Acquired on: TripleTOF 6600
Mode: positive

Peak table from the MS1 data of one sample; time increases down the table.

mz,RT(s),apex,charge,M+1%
382.139,278,1.1e3,-,-
338.193,279,3.9e3,2,30
338.444,279,2.7e3,-,-
265.153,279,2.3e3,-,-
437.694,279,1.1e3,2,59
540.738,280,2.4e3,2,38
392.243,280,2.1e3,-,-
458.754,280,1.8e3,-,-
540.237,280,1.6e3,1,56
443.180,280,1.4e3,-,-
544.233,281,5.2e3,2,56
544.484,281,5.0e3,-,-
719.986,281,3.9e3,3,100
1068.482,281,3.7e3,2,98
548.225,281,3.1e3,2,53
725.306,281,2.7e3,3,102
548.476,281,2.6e3,-,-
429.201,281,2.3e3,-,-
333.165,281,2.0e3,-,-
540.489,281,1.7e3,2,92
547.975,281,1.3e3,-,-
499.244,281,1.3e3,2,57
544.986,281,1.2e3,-,-
534.745,281,1.1e3,-,-
534.997,281,1.1e3,-,-
268.113,282,8.7e3,3,36
633.280,282,8.6e3,1,28
409.651,282,6.4e3,2,39
394.675,282,5.8e3,2,28
373.686,282,5.3e3,2,38
358.149,282,5.1e3,2,32
409.147,282,4.1e3,-,-
786.354,282,2.8e3,1,33
466.215,282,2.8e3,2,55
562.242,282,2.7e3,1,28
305.155,282,2.7e3,-,-
466.465,282,2.7e3,-,-
273.437,282,2.4e3,-,-
262.787,282,1.6e3,3,54
802.320,282,1.6e3,-,-
